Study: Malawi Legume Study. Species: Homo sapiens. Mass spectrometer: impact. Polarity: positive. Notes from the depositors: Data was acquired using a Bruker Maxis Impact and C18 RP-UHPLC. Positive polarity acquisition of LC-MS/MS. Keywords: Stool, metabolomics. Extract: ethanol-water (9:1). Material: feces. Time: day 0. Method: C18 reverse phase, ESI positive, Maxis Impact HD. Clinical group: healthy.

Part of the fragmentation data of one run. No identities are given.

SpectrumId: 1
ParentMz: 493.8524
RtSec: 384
m/z, I(rel) [%]
104.1075, 29
125.0019, 6
184.0741, 100
186.1266, 6
203.0530, 7
313.2727, 18
354.3175, 4
386.1255, 5
398.1547, 6
478.3222, 5

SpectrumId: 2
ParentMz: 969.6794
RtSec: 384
m/z, I(rel) [%]
104.1047, 11
155.0920, 7
165.9978, 7
166.8620, 7
193.1378, 7
337.1048, 8
435.2077, 12
537.2324, 7
965.7036, 9
969.6724, 100

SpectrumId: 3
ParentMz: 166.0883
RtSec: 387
m/z, I(rel) [%]
84.9574, 16
111.0834, 13
120.9811, 9
124.0480, 13
124.0874, 100
125.0807, 10
126.0652, 10
144.0004, 17
162.0028, 7

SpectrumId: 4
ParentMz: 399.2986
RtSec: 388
m/z, I(rel) [%]
85.0334, 63
93.0259, 71
115.9632, 56
125.0301, 65
133.0870, 62
133.9704, 48
144.1048, 100
210.1049, 54
215.0195, 81
258.9850, 48

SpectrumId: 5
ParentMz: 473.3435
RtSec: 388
m/z, I(rel) [%]
81.0676, 8
131.9443, 7
177.1106, 11
221.1064, 7
289.1611, 7
373.2144, 7
431.2171, 7
471.2563, 12
471.3224, 8
473.3419, 100

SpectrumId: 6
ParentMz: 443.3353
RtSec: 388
m/z, I(rel) [%]
140.9893, 8
149.0949, 9
228.1329, 8
323.2557, 10
327.2361, 8
339.1908, 10
346.9754, 11
398.2939, 11
403.2227, 9
443.3393, 100

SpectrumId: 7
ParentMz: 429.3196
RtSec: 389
m/z, I(rel) [%]
85.0317, 8
144.1047, 8
215.1455, 6
283.1652, 6
373.2524, 6
379.1104, 5
387.2545, 11
427.2968, 5
427.3462, 7
429.3168, 100

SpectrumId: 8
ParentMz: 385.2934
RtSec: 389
m/z, I(rel) [%]
120.0695, 5
190.1269, 5
197.0815, 6
204.0755, 6
301.2927, 6
332.0331, 10
383.1724, 6
383.2454, 10
383.3228, 6
385.2947, 100

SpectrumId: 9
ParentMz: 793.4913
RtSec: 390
m/z, I(rel) [%]
208.9647, 10
376.0108, 10
514.1124, 9
605.5619, 9
695.8038, 9
747.3239, 9
747.4802, 15
789.5284, 9
791.1273, 8
793.4918, 100

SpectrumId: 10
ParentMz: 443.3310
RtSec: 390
m/z, I(rel) [%]
136.0755, 15
160.0107, 6
216.1927, 6
337.1133, 4
339.0351, 4
386.4655, 5
419.0232, 4
425.2571, 4
427.3488, 6
443.3325, 100

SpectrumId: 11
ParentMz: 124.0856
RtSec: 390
m/z, I(rel) [%]
83.0554, 5
84.0551, 3
124.0869, 100

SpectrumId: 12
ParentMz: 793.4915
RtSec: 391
m/z, I(rel) [%]
140.0828, 7
415.0248, 6
483.2780, 8
689.4386, 10
701.4826, 9
743.0305, 7
747.4931, 15
748.5018, 8
789.5450, 8
793.4926, 100

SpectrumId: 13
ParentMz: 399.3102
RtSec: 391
m/z, I(rel) [%]
85.0274, 8
115.9554, 7
133.0585, 5
142.9583, 6
153.1247, 5
192.0910, 5
245.9415, 6
381.8577, 6
388.0016, 6
399.3074, 100

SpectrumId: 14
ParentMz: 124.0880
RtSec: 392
m/z, I(rel) [%]
83.0461, 2
84.0420, 1
90.9493, 3
107.0629, 2
124.0863, 100

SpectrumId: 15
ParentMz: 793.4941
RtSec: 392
m/z, I(rel) [%]
87.0436, 6
159.9953, 8
184.0730, 18
186.0788, 6
575.6046, 7
689.4418, 7
702.5056, 8
715.3157, 7
747.4937, 30
793.4935, 100

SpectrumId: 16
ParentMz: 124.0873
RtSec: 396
m/z, I(rel) [%]
83.0601, 4
124.0865, 100

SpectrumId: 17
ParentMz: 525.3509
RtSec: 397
m/z, I(rel) [%]
88.0380, 17
117.0903, 15
133.0853, 17
184.0745, 71
337.1101, 12
341.3061, 50
342.3042, 12
522.3525, 60
523.3552, 16
525.3520, 100

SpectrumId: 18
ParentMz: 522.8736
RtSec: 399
m/z, I(rel) [%]
104.1084, 100
117.0918, 44
124.9997, 72
140.0778, 47
168.0369, 48
184.0784, 84
341.3006, 95
377.2637, 45
509.3865, 41
521.2960, 46

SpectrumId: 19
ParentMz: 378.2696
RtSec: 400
m/z, I(rel) [%]
113.1283, 13
151.0254, 17
155.0878, 15
173.0385, 14
173.0779, 39
177.0144, 14
195.1233, 26
279.0677, 18
290.0210, 15
378.2706, 100

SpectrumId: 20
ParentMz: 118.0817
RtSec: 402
m/z, I(rel) [%]
76.9263, 70
91.0268, 100

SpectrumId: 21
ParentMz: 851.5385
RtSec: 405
m/z, I(rel) [%]
155.1085, 14
337.1039, 10
377.2606, 8
669.0959, 9
735.9434, 13
740.9937, 12
805.5196, 14
848.4501, 8
849.5688, 10
851.5279, 100

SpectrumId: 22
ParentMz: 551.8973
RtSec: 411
m/z, I(rel) [%]
117.0904, 93
148.9696, 26
177.1171, 29
184.0749, 27
186.1282, 100
215.1429, 36
216.1524, 26
233.1735, 50
337.1043, 31
538.7096, 34

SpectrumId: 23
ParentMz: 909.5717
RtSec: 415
m/z, I(rel) [%]
87.0461, 14
361.2599, 9
456.3088, 9
577.2120, 10
767.1095, 9
863.5503, 8
864.5710, 9
905.6193, 13
906.6433, 10
909.5781, 100

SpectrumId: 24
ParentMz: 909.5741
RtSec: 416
m/z, I(rel) [%]
87.0397, 9
163.0510, 5
242.1585, 5
421.9432, 5
511.2391, 5
663.5064, 5
863.5814, 6
864.5572, 5
905.6307, 9
909.5747, 100

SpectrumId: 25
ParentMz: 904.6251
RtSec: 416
m/z, I(rel) [%]
87.0423, 23
145.0679, 16
203.1268, 12
337.1000, 12
423.2572, 13
601.0273, 15
675.8530, 15
805.5422, 14
863.5629, 35
904.6182, 100

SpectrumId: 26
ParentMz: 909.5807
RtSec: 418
m/z, I(rel) [%]
87.0396, 7
142.0667, 7
186.0700, 7
204.0881, 8
322.9965, 7
673.6234, 6
777.9372, 7
863.5672, 9
905.6124, 14
909.5817, 100

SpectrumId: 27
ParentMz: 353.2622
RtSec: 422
m/z, I(rel) [%]
81.0422, 9
83.0828, 10
90.9763, 8
99.0676, 8
230.1152, 9
313.2961, 9
331.3074, 10
338.3459, 20
349.3118, 8
353.2670, 100

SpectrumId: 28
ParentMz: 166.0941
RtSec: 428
m/z, I(rel) [%]
98.9185, 5
107.0079, 6
121.0741, 7
123.0429, 6
124.0873, 99
125.0792, 14
126.1019, 4
148.0720, 5
148.0909, 16
166.0971, 100

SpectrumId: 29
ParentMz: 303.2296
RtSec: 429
m/z, I(rel) [%]
79.0520, 6
86.0972, 5
113.0570, 5
120.0773, 5
197.0844, 4
245.1799, 5
249.1799, 6
287.1908, 4
301.1620, 4
303.2278, 100

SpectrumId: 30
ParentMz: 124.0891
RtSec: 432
m/z, I(rel) [%]
84.0400, 1
84.9627, 1
107.0602, 1
116.9738, 1
124.0863, 100

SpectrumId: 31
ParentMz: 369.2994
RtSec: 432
m/z, I(rel) [%]
88.0386, 9
115.0737, 8
119.0868, 10
199.0072, 8
237.0910, 7
247.1608, 11
255.1113, 9
358.0123, 8
367.1499, 10
369.2948, 100

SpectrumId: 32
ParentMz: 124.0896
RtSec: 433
m/z, I(rel) [%]
83.0488, 1
84.0557, 1
95.0714, 2
124.0864, 100

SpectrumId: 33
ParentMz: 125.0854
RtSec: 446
m/z, I(rel) [%]
83.0272, 8
107.0589, 11
115.9603, 8
125.0852, 100

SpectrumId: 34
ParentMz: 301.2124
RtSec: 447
m/z, I(rel) [%]
172.0766, 10
240.2345, 22
258.2529, 32
275.1120, 10
275.2606, 12
276.2591, 12
282.2708, 10
282.2920, 10
299.1458, 10
301.2127, 100

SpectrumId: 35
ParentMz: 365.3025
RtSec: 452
m/z, I(rel) [%]
148.0177, 11
166.0819, 10
209.0914, 13
232.9470, 11
252.0477, 12
265.1268, 12
293.1337, 14
363.2306, 12
363.2833, 24
365.2977, 100

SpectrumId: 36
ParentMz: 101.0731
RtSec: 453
m/z, I(rel) [%]
83.0832, 7
98.0228, 10
101.0695, 100

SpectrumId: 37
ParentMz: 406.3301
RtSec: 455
m/z, I(rel) [%]
80.9446, 9
122.0362, 12
153.0242, 9
165.0163, 8
185.0753, 8
205.8998, 8
211.1264, 7
339.2219, 19
360.3251, 15
406.3256, 100

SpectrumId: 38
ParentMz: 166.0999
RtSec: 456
m/z, I(rel) [%]
108.9970, 5
123.0914, 4
124.0859, 89
125.0711, 12
125.0923, 11
148.0892, 10
150.0649, 5
150.9959, 6
156.9965, 9
166.0977, 100

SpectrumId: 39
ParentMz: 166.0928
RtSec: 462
m/z, I(rel) [%]
82.0238, 8
121.0803, 12
123.1006, 10
124.0173, 5
124.0865, 100
125.0665, 5
125.1059, 11
126.0209, 8
126.0702, 5
148.0864, 9

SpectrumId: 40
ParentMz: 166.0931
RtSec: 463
m/z, I(rel) [%]
84.9567, 5
123.0925, 4
124.0877, 83
125.0496, 5
125.0723, 9
125.1104, 5
126.0673, 5
143.9963, 4
151.0116, 5
166.0965, 100

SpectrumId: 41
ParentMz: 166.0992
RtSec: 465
m/z, I(rel) [%]
83.0596, 4
84.0450, 8
123.0896, 4
124.0870, 43
125.0850, 4
126.0792, 3
131.0714, 4
148.0872, 4
149.0626, 3
166.0980, 100

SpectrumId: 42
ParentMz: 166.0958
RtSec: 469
m/z, I(rel) [%]
81.0413, 5
84.0429, 3
84.9662, 3
107.0609, 2
123.0919, 2
124.0867, 49
125.0737, 10
148.0889, 3
149.0748, 4
166.0977, 100

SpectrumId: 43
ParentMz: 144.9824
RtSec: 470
m/z, I(rel) [%]
85.0369, 12
104.0429, 9
117.9549, 5
121.9296, 9
121.9649, 100
131.9632, 16
132.9338, 7
144.9815, 63

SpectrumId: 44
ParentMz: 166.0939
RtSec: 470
m/z, I(rel) [%]
81.0349, 7
83.0560, 5
106.0374, 8
107.0597, 7
124.0654, 4
124.0867, 100
125.0714, 10
125.0802, 11
126.0622, 7
148.0869, 11

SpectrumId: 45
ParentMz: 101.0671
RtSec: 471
m/z, I(rel) [%]
83.0830, 12
101.0702, 100

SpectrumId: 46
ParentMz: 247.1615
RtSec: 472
m/z, I(rel) [%]
124.0870, 100
125.0880, 11
148.0865, 5
178.1137, 6
204.0751, 7
212.1448, 5
218.1356, 7
230.1377, 5
231.1537, 6
247.1638, 27

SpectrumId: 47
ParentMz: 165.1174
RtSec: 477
m/z, I(rel) [%]
81.0399, 5
83.0645, 5
84.0434, 11
107.0619, 11
120.0850, 10
124.0864, 100
125.0784, 11
142.0608, 7
147.0722, 5
148.0880, 24

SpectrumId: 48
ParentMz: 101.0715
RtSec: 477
m/z, I(rel) [%]
83.0831, 5
101.0717, 100

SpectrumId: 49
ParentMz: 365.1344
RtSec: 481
m/z, I(rel) [%]
137.0927, 6
158.9640, 12
184.8945, 7
211.1352, 7
226.9475, 10
277.1808, 6
312.1268, 5
324.0748, 6
345.8025, 6
365.1353, 100

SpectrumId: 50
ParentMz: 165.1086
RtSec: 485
m/z, I(rel) [%]
83.0593, 12
84.0446, 9
107.0572, 6
108.0566, 6
124.0444, 6
124.0870, 100
125.0731, 9
125.0902, 7
138.0933, 6
148.0875, 27

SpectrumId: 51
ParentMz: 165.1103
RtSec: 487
m/z, I(rel) [%]
83.0595, 4
84.0432, 11
107.0599, 10
124.0875, 100
125.0690, 6
125.0893, 8
130.0388, 8
136.1057, 7
137.0944, 5
148.0894, 14

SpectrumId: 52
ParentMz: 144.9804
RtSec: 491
m/z, I(rel) [%]
103.0516, 5
104.0449, 6
121.9660, 100
121.9969, 6
123.9644, 14
131.9624, 8
135.9720, 4
144.9824, 22

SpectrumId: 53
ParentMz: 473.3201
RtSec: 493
m/z, I(rel) [%]
249.0658, 47
270.9831, 15
305.1346, 34
337.1119, 12
361.1941, 69
362.2016, 32
417.2576, 28
418.2539, 14
471.3284, 42
473.3136, 100

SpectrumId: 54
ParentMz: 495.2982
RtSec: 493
m/z, I(rel) [%]
86.0945, 3
87.0446, 4
226.9542, 4
251.1358, 3
284.8192, 3
313.2848, 3
429.3148, 4
475.2799, 2
493.2366, 3
495.3012, 100

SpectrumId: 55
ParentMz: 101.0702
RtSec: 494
m/z, I(rel) [%]
89.0002, 9
101.0707, 100

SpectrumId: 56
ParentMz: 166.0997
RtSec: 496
m/z, I(rel) [%]
82.0244, 6
84.0417, 5
124.0874, 95
125.0699, 10
125.0877, 12
145.8602, 5
149.1111, 4
166.0972, 100

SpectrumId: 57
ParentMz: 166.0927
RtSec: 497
m/z, I(rel) [%]
83.0611, 6
109.0746, 4
122.0709, 5
124.0643, 5
124.0867, 100
125.0698, 11
125.0874, 19
148.0861, 5

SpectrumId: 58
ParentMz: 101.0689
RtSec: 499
m/z, I(rel) [%]
83.0835, 11
97.0095, 5
101.0707, 100

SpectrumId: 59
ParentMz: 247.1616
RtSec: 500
m/z, I(rel) [%]
80.9464, 8
101.9291, 6
107.9625, 8
124.0875, 100
124.1155, 8
125.0890, 18
148.0848, 9
165.1186, 7
189.1213, 9
215.0812, 6

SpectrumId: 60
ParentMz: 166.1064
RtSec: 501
m/z, I(rel) [%]
107.0585, 6
124.0873, 100
125.0608, 4
125.0878, 8
148.0877, 6

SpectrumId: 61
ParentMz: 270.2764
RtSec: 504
m/z, I(rel) [%]
87.9773, 9
111.0464, 6
151.0887, 6
187.1230, 7
200.2040, 8
209.9929, 6
215.1303, 6
230.1408, 25
270.2789, 100

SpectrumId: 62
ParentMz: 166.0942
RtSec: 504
m/z, I(rel) [%]
84.0453, 7
107.0639, 8
124.0864, 100
125.0729, 8
125.0884, 6
126.0975, 4

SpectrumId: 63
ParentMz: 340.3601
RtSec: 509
m/z, I(rel) [%]
90.9763, 4
140.9749, 3
296.1557, 4
296.3409, 4
304.3264, 6
305.2843, 3
307.1963, 6
322.2847, 3
338.1129, 18
340.3616, 100

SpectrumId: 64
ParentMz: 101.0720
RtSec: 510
m/z, I(rel) [%]
83.0870, 5
93.0577, 4
101.0704, 100

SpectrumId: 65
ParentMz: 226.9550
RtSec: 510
m/z, I(rel) [%]
80.9483, 6
90.9770, 100
107.9712, 10
119.9764, 6
127.9729, 7
144.1402, 9
147.0923, 8
158.9467, 11
158.9754, 20
163.1371, 10

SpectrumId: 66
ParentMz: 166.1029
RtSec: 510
m/z, I(rel) [%]
107.0610, 4
124.0627, 5
124.0872, 100
125.0867, 4
148.0867, 6

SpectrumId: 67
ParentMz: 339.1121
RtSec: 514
m/z, I(rel) [%]
125.0978, 4
205.0874, 4
337.1079, 100
339.1129, 8

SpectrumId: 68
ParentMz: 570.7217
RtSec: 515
m/z, I(rel) [%]
157.1096, 9
197.0784, 11
233.1758, 9
235.1626, 10
336.9527, 11
486.1330, 10
505.3405, 12
545.3654, 10
568.5881, 11
570.7225, 100

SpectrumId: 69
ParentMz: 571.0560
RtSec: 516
m/z, I(rel) [%]
81.0308, 13
117.0980, 12
184.8893, 18
186.1234, 21
200.9522, 19
215.1470, 15
244.1716, 15
351.2241, 12
568.5814, 14
571.0589, 100

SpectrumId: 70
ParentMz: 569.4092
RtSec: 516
m/z, I(rel) [%]
81.0301, 86
99.0801, 61
105.0068, 71
175.1310, 100
229.1537, 78
234.1973, 75
281.3010, 67
310.3063, 69
379.6984, 65
566.7167, 71

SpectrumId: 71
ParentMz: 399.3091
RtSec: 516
m/z, I(rel) [%]
115.9631, 14
166.9533, 9
242.0418, 11
247.9284, 10
271.2689, 10
279.1170, 10
284.8192, 10
302.8288, 10
352.8015, 14
399.3103, 100

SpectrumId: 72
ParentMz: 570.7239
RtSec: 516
m/z, I(rel) [%]
81.0302, 7
81.0678, 4
117.0878, 6
175.1310, 6
186.1287, 10
247.8326, 5
291.2143, 5
300.2909, 4
389.9185, 6
570.7220, 100

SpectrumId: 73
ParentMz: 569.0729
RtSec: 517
m/z, I(rel) [%]
81.0309, 50
117.0938, 92
175.1269, 48
186.1258, 64
200.9591, 37
215.1490, 47
226.9575, 100
295.0908, 40
362.9295, 64
527.3757, 46

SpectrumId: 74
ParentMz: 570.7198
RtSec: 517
m/z, I(rel) [%]
81.0321, 10
117.0887, 6
157.1041, 5
175.1347, 6
184.8923, 6
186.1273, 10
244.1697, 6
273.1848, 5
567.8554, 4
570.7232, 100

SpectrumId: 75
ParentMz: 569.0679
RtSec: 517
m/z, I(rel) [%]
81.0304, 32
117.0903, 63
175.1325, 34
186.1185, 100
234.0330, 48
238.7439, 29
282.2803, 28
284.8152, 29
310.3130, 46
565.3783, 30

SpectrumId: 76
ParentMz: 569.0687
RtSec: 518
m/z, I(rel) [%]
81.0293, 44
99.0796, 29
117.0913, 100
175.1368, 40
184.8890, 62
186.1253, 56
215.1476, 50
247.8281, 39
291.2173, 43
302.2052, 34

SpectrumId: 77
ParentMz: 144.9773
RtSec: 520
m/z, I(rel) [%]
85.0400, 10
104.0445, 5
121.9664, 100
123.9665, 11
131.9622, 13

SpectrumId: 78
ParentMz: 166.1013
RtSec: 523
m/z, I(rel) [%]
83.0616, 5
123.0925, 4
124.0871, 100
125.0741, 11
148.0872, 9
151.0099, 5
166.0986, 95

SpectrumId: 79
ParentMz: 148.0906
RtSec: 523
m/z, I(rel) [%]
80.9449, 5
104.0459, 10
105.0331, 7
107.0615, 10
123.9655, 100
124.9649, 6
130.0292, 10
133.9613, 6

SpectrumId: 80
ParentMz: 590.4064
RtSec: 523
m/z, I(rel) [%]
193.0904, 12
233.1777, 14
380.2182, 20
571.0565, 12
582.7392, 20
587.5511, 89
588.3961, 25
588.5576, 100
588.8917, 19
590.4078, 98

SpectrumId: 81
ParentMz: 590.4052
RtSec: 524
m/z, I(rel) [%]
175.1344, 12
186.1286, 13
215.1475, 11
226.9472, 21
244.1675, 14
331.2213, 15
587.5557, 100
588.3865, 16
588.5616, 42
590.4046, 72

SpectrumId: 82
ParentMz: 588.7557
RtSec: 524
m/z, I(rel) [%]
82.9458, 71
186.1305, 67
215.1490, 100
233.0359, 62
233.1718, 75
290.9316, 71
363.9225, 83
386.9829, 79
420.8820, 62
577.4024, 67

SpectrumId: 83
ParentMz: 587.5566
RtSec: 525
m/z, I(rel) [%]
81.0327, 16
184.8907, 10
186.1255, 13
215.1458, 8
226.9556, 13
235.9670, 13
302.8369, 7
585.8890, 9
586.0516, 7
587.5584, 100

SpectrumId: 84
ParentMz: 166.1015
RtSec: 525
m/z, I(rel) [%]
107.0629, 9
123.0912, 5
124.0879, 89
125.0790, 12
126.0689, 5
148.0939, 5
166.0984, 100

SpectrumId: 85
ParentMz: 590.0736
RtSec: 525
m/z, I(rel) [%]
81.0313, 8
117.0935, 24
184.8926, 9
186.1202, 7
233.1800, 11
247.8313, 7
587.5546, 93
588.3869, 13
588.5549, 45
590.0687, 100

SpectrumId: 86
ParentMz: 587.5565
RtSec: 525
m/z, I(rel) [%]
81.0325, 8
99.0782, 9
175.1341, 14
184.8955, 16
186.1299, 9
242.8597, 9
244.1723, 9
291.2340, 7
417.1500, 7
587.5548, 100

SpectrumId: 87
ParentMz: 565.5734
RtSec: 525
m/z, I(rel) [%]
175.1377, 16
233.1767, 13
282.2815, 88
283.2835, 16
299.3079, 24
309.3310, 17
310.3127, 100
311.3167, 17
563.3829, 16
565.5725, 81

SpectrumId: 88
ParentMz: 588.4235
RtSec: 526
m/z, I(rel) [%]
81.0317, 97
99.0813, 67
117.0914, 100
175.1356, 85
184.8881, 48
244.1642, 57
267.1741, 63
273.2010, 57
585.4392, 48
585.4855, 55

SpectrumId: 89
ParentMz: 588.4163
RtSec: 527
m/z, I(rel) [%]
81.0331, 31
117.0908, 100
175.1343, 34
184.8884, 41
186.1276, 49
215.1438, 59
247.8342, 30
291.2202, 46
389.9188, 38
574.3969, 32

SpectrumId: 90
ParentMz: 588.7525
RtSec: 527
m/z, I(rel) [%]
99.0856, 45
117.0920, 100
186.1211, 40
215.1515, 58
244.1692, 61
248.1688, 40
267.1809, 41
273.1955, 61
302.2053, 40
588.7510, 46

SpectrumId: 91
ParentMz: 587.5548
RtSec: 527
m/z, I(rel) [%]
81.0306, 8
90.9751, 4
117.0919, 15
175.1344, 10
176.1388, 5
186.1231, 13
215.1506, 9
233.1746, 10
414.9677, 4
587.5541, 100

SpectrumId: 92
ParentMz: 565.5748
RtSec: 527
m/z, I(rel) [%]
281.2899, 10
282.2843, 90
283.2866, 34
299.3134, 19
309.3334, 21
310.3156, 100
311.3181, 21
327.3411, 21
563.3850, 14
565.5706, 94

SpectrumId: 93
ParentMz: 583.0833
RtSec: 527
m/z, I(rel) [%]
87.0431, 46
90.9792, 42
117.0917, 100
175.1316, 53
184.8967, 38
185.1267, 31
186.1249, 76
313.0401, 36
399.9290, 39
409.2430, 42

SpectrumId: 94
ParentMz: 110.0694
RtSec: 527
m/z, I(rel) [%]
88.0060, 4
97.0101, 27
100.0188, 5
106.0133, 8
110.0713, 100

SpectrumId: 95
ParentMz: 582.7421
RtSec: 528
m/z, I(rel) [%]
87.0446, 44
99.0799, 32
117.0904, 100
184.8931, 52
186.1285, 59
215.1528, 36
233.1781, 41
244.1701, 65
281.2499, 32
346.7960, 38

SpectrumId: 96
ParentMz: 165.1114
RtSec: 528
m/z, I(rel) [%]
84.0434, 11
107.0597, 14
111.0683, 7
123.0899, 8
124.0876, 100
125.0739, 13
137.0386, 6
148.0896, 7
149.0788, 7
165.1139, 37

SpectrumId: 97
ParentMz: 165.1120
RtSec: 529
m/z, I(rel) [%]
83.0606, 5
84.0465, 4
107.0599, 8
124.0883, 100
125.0743, 8
125.0958, 7
148.0882, 24
149.0921, 6
163.1462, 4
165.1148, 69

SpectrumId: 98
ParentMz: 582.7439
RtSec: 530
m/z, I(rel) [%]
80.9472, 88
81.0307, 100
117.0892, 64
175.1367, 48
195.9724, 55
226.9507, 52
244.1720, 65
329.1955, 51
352.8013, 55
409.2770, 57

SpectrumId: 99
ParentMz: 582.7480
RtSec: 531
m/z, I(rel) [%]
81.0311, 55
87.0439, 43
117.0931, 100
175.1370, 41
184.8918, 31
186.1240, 41
203.1249, 28
244.1675, 39
273.1906, 47
399.9442, 34

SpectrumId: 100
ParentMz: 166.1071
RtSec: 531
m/z, I(rel) [%]
107.0587, 5
124.0876, 100
125.0725, 9
125.0904, 7
148.0897, 6
150.0455, 5
